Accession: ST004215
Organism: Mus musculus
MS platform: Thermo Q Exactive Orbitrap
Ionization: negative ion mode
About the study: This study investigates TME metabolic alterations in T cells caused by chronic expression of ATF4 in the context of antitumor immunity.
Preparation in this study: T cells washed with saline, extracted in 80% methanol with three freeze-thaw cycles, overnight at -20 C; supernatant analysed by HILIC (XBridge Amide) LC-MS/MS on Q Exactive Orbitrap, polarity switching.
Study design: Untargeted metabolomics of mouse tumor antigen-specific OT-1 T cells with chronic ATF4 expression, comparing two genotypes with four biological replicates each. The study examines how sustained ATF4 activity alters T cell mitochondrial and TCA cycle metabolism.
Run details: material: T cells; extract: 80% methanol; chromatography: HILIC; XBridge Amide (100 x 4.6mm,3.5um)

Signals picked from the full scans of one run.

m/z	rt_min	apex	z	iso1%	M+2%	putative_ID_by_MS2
106.0410	1.56	2.4e6	-	-	-
60.0170	1.56	1.3e6	-	-	-
65.0144	1.58	2.1e6	1	3	-
155.0018	1.58	6.9e5	-	-	-
144.0455	1.58	5.1e5	-	-	-
103.0149	1.61	5.5e5	-	-	-
130.0873	1.64	5.7e7	1	7	-
89.0246	1.64	5.1e7	1	3	1
116.0717	1.64	1.7e7	1	4	-	C5H10NO2-
119.0350	1.64	5.3e6	1	5	-
83.0254	1.64	1.9e6	-	-	-
111.0200	1.64	1.6e6	-	-	-
88.0407	1.64	1.4e6	1	4	-
114.0560	1.64	1.0e6	1	6	-
125.0357	1.64	7.8e5	1	5	-
134.0472	1.64	7.1e5	1	5	-	C5H4N5-
123.0451	1.64	6.4e5	1	8	7
124.0404	1.64	6.0e5	1	7	7
109.0407	1.67	9.4e5	1	7	-
74.0248	1.67	9.1e5	-	-	-
142.0509	1.67	7.8e5	-	-	-
124.0516	1.67	5.9e5	-	-	-
132.0566	1.67	5.8e5	-	-	-
85.0047	1.70	7.9e5	-	-	-
89.0247	1.76	4.0e7	-	-	-
84.0094	1.78	5.9e5	-	-	-
89.0246	1.81	4.4e7	-	-	-
102.0196	1.81	6.1e5	-	-	-	C3H4NO3-
61.0179	1.84	9.1e5	-	-	-
88.0407	1.87	1.3e6	-	-	-
89.0247	1.90	3.2e7	-	-	-
134.0472	1.90	5.2e5	-	-	-	C5H4N5-
87.0090	1.98	5.9e5	-	-	-
129.0558	2.04	5.0e6	-	-	-
60.0171	2.04	1.9e6	-	-	-
61.0181	2.04	9.5e5	-	-	-
130.0873	2.10	4.0e7	-	-	-
114.0560	2.13	7.9e5	-	-	-
90.0278	2.21	8.2e5	-	-	-
142.0509	2.30	5.6e5	-	-	-
60.0171	2.41	1.8e6	-	-	-
88.0407	2.44	1.1e6	-	-	-
89.0246	2.50	2.5e7	-	-	-
433.1408	2.61	8.6e5	1	24	-
116.0357	2.61	6.1e5	-	-	-
89.0246	2.67	2.6e7	-	-	-
473.2827	2.67	1.3e7	1	31	5
121.0295	2.67	1.0e6	-	-	-
65.0144	2.67	9.0e5	-	-	-
142.0509	2.67	6.1e5	-	-	-
102.0196	2.70	6.9e5	-	-	-
61.0180	2.73	9.1e5	-	-	-
339.2002	2.76	3.0e6	1	22	4
265.1478	2.76	1.3e6	1	12	-
325.1844	2.78	7.6e6	1	19	4
311.1687	2.81	8.9e6	1	19	4
297.1530	2.81	3.5e6	1	15	4
249.1496	2.81	1.5e6	1	14	-
281.0594	2.81	9.3e5	2	22	-
89.0247	2.87	2.1e7	1	0	-
695.3161	2.90	3.0e6	1	38	9
61.0180	2.90	9.3e5	-	-	-
250.1448	2.90	6.1e5	1	14	-
388.1557	3.01	1.2e6	1	27	-
102.0196	3.01	7.5e5	-	-	-
433.2284	3.04	2.3e6	1	32	5
379.1449	3.04	5.4e5	-	-	-
390.2402	3.04	5.4e5	1	26	-
434.2664	3.07	6.5e7	1	26	4
374.2453	3.07	2.0e7	1	23	3
417.2511	3.07	2.6e6	1	23	-
809.5229	3.07	1.7e6	1	50	-
420.2507	3.07	9.7e5	-	-	-
464.2765	3.07	7.3e5	1	33	-
658.5186	3.07	6.6e5	1	33	-
283.2643	3.09	1.8e7	1	18	1
281.2487	3.09	5.5e6	1	19	-
410.2219	3.09	1.9e6	1	22	30
211.1341	3.09	1.4e6	1	12	-
239.1290	3.09	1.1e6	1	8	-
303.2330	3.09	6.6e5	-	-	-
60.0170	3.12	2.4e6	-	-	-
630.4877	3.12	2.3e6	1	44	-
269.2486	3.12	1.6e6	1	16	-
232.0438	3.12	1.3e6	-	-	-
279.2331	3.12	9.3e5	1	19	-
267.2329	3.12	6.4e5	-	-	-
747.5215	3.12	5.3e5	1	57	13
255.2329	3.15	7.2e7	1	18	1
253.2174	3.15	6.7e6	1	16	8
119.0350	3.15	4.6e6	-	-	-
131.0907	3.15	2.1e6	-	-	-
315.2543	3.15	2.0e6	1	17	-
473.2183	3.15	1.4e6	1	27	-
511.4729	3.15	9.1e5	-	-	-
353.2102	3.15	7.1e5	1	22	-
269.1312	3.15	7.0e5	-	-	-
112.9856	3.18	1.1e7	1	2	-
241.2173	3.18	7.1e6	1	17	-
239.2016	3.18	1.3e6	1	17	-
